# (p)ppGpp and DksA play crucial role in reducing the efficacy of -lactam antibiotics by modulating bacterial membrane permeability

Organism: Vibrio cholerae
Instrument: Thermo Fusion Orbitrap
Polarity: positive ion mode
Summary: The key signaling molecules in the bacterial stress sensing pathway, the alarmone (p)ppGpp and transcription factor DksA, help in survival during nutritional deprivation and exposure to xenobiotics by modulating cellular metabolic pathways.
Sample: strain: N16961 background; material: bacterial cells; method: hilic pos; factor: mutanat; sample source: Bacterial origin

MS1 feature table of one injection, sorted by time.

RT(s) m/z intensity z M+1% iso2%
105 94.0322 1.4e4 - - -
105 120.0656 1.0e4 - - -
105 259.0927 1.0e4 - - -
105 109.0761 7.6e3 - - -
105 255.2432 6.9e3 - - -
107 362.3266 3.3e4 1 22 -
107 275.4850 3.0e4 - - -
107 273.0716 3.0e4 - - -
107 274.3273 3.0e4 - - -
107 274.2167 2.9e4 - - -
107 274.3162 2.6e4 - - -
107 274.2204 1.7e4 - - -
107 342.3731 1.4e4 - - -
107 350.5121 9.9e3 - - -
107 115.0755 7.0e3 - - -
107 445.1202 6.5e3 - - -
107 223.1176 5.9e3 - - -
109 343.2956 3.8e4 1 25 -
109 260.2585 3.1e4 - - -
109 90.0551 3.1e4 - - -
109 274.0061 1.3e4 - - -
109 71.0857 6.0e3 - - -
109 139.1482 5.6e3 - - -
111 150.0550 7.1e4 1 10 -
111 364.2611 2.5e4 - - -
111 314.3417 2.4e4 1 23 -
111 176.0917 1.5e4 - - -
111 287.2219 5.6e3 - - -
112 167.0816 8.6e3 - - -
112 158.0812 8.6e3 - - -
112 334.2952 7.9e3 - - -
112 376.3423 7.3e3 - - -
112 202.2165 5.9e3 - - -
112 682.9902 5.7e3 - - -
112 246.2907 5.5e3 - - -
114 286.3104 7.2e4 1 22 -
114 232.2271 1.4e4 - - -
114 113.0346 9.4e3 - - -
114 482.0219 7.7e3 - - -
114 154.0863 6.7e3 - - -
114 244.2271 5.8e3 - - -
114 140.0536 5.2e3 - - -
116 121.0397 4.6e4 - - -
116 170.0812 3.7e4 - - -
116 881.5429 1.5e4 - - -
116 148.0969 1.1e4 - - -
116 880.5445 8.9e3 - - -
118 358.9799 7.1e4 - - -
118 161.0921 2.5e4 - - -
118 307.9735 1.6e4 - - -
118 156.9840 1.4e4 - - -
118 722.0159 1.3e4 - - -
118 91.9665 1.2e4 - - -
118 147.0765 9.3e3 - - -
118 376.0151 7.4e3 - - -
118 300.3261 5.8e3 - - -
119 139.0503 8.6e4 - - -
119 360.9771 4.3e4 - - -
119 741.9844 2.7e4 - - -
119 884.5383 2.5e4 - - -
119 305.9764 2.3e4 - - -
119 362.9739 2.0e4 - - -
119 494.3243 1.4e4 - - -
119 108.9930 1.1e4 - - -
119 678.9965 7.8e3 - - -
119 116.0166 7.5e3 - - -
119 276.2535 6.1e3 - - -
119 880.0643 5.3e3 - - -
121 288.2533 9.0e4 1 18 -
121 561.5265 3.8e4 - - -
121 356.9826 2.0e4 - - -
121 518.2647 2.0e4 - - -
121 720.0190 1.8e4 - - -
121 711.5683 1.1e4 - - -
121 413.9801 8.8e3 - - -
121 377.0136 7.5e3 - - -
121 559.5295 7.3e3 - - -
121 163.1230 6.7e3 - - -
121 485.0174 6.7e3 - - -
121 925.0807 6.4e3 - - -
121 517.9896 5.8e3 - - -
121 347.5166 5.7e3 - - -
121 290.0024 5.4e3 - - -
123 724.5299 2.8e4 - - -
123 718.0220 2.5e4 - - -
123 725.5287 2.1e4 1 62 -
123 560.5280 1.8e4 - - -
123 714.0293 1.4e4 - - -
123 720.5355 1.0e4 - - -
123 144.0656 1.0e4 - - -
123 469.5599 9.1e3 - - -
123 618.5236 8.6e3 - - -
123 615.5283 8.1e3 - - -
123 614.5298 7.9e3 - - -
123 710.5707 7.7e3 - - -
123 877.5687 7.4e3 - - -
123 284.0472 7.2e3 - - -
123 521.9836 7.1e3 - - -
123 309.9706 6.7e3 - - -
123 375.0167 6.3e3 - - -
123 613.0518 6.1e3 - - -
125 564.5220 3.6e4 - - -
125 492.2487 2.3e4 1 29 -
125 394.0490 1.9e4 - - -
125 368.5460 1.1e4 - - -
125 977.0844 1.0e4 - - -
125 198.0642 8.7e3 - - -
125 314.5442 7.7e3 - - -
125 868.0828 7.1e3 - - -
125 625.9935 5.6e3 - - -
127 656.0698 4.8e4 - - -
127 419.5522 3.9e4 - - -
127 473.5540 3.8e4 - - -
127 344.0414 3.8e4 - - -
127 728.0052 3.4e4 - - -
127 664.0577 3.1e4 - - -
127 421.5493 1.9e4 - - -
127 713.5662 1.9e4 - - -
127 291.0382 1.9e4 - - -
127 313.5457 1.8e4 - - -
127 416.5566 1.5e4 - - -
127 566.5190 1.4e4 1 58 -
127 349.5135 1.1e4 - - -
127 411.9830 1.0e4 - - -
127 730.9993 9.9e3 - - -
127 524.5605 9.8e3 - - -
127 496.3041 8.5e3 - - -
127 431.0156 8.4e3 - - -
127 617.5253 7.9e3 - - -
127 105.0902 7.5e3 - - -
127 484.0187 7.1e3 - - -
127 627.9904 6.1e3 - - -
127 563.0240 6.0e3 - - -
127 466.9834 5.9e3 - - -
127 158.9811 5.2e3 - - -
128 289.0411 9.0e4 - - -
128 872.0764 8.9e4 - - -
128 395.0477 8.4e4 - - -
128 389.0565 6.0e4 - - -
128 609.0575 5.9e4 1 23 44
128 503.0511 5.8e4 - - -
128 232.0438 5.8e4 - - -
128 603.0663 5.3e4 1 57 -
128 442.0598 5.2e4 - - -
128 563.5235 4.9e4 - - -
128 495.0629 4.8e4 - - -
128 472.5555 4.8e4 - - -
128 562.5250 4.7e4 - - -
128 88.0637 4.5e4 - - -
128 230.0468 4.4e4 - - -
128 471.5571 4.3e4 - - -
128 870.0799 4.2e4 - - -
128 450.0479 4.1e4 - - -
128 474.5524 3.1e4 1 47 -
128 553.5572 2.8e4 - - -
128 234.0409 2.8e4 - - -
128 470.5584 2.7e4 - - -
128 722.5330 2.5e4 - - -
128 981.0788 2.4e4 1 87 57
128 885.5368 2.2e4 1 79 55
128 558.0516 2.2e4 - - -
128 882.5415 2.0e4 - - -
128 980.0804 2.0e4 - - -
128 872.5756 1.9e4 - - -
128 714.5636 1.8e4 - - -
128 875.5716 1.7e4 1 74 -
128 823.0675 1.7e4 - - -
128 390.0549 1.3e4 - - -
128 73.0343 1.2e4 - - -
128 249.0704 9.7e3 - - -
128 825.0640 9.1e3 - - -
128 197.9728 9.0e3 - - -
128 348.5152 8.7e3 - - -
128 452.0450 8.4e3 - - -
128 288.0412 7.7e3 - - -
128 743.9821 7.1e3 - - -
128 183.0347 6.9e3 - - -
128 428.0199 6.9e3 - - -
128 252.9732 6.2e3 - - -
128 870.5789 6.2e3 - - -
128 343.0057 5.5e3 - - -
128 457.5174 5.2e3 - - -
130 660.0637 9.1e4 1 10 73
130 658.0667 8.2e4 - - -
130 181.0376 7.1e4 - - -
130 871.0780 6.9e4 - - -
130 365.5505 6.2e4 - - -
130 339.0487 6.1e4 - - -
130 366.5491 5.0e4 - - -
130 418.5537 4.5e4 - - -
130 877.0691 4.4e4 1 75 38
130 364.5520 4.4e4 - - -
130 420.5507 3.4e4 - - -
130 367.5476 3.4e4 - - -
130 392.0520 3.3e4 - - -
130 549.0647 3.1e4 - - -
130 417.5552 3.0e4 - - -
130 337.0516 2.8e4 - - -
130 821.0701 2.7e4 - - -
130 71.0372 2.6e4 - - -
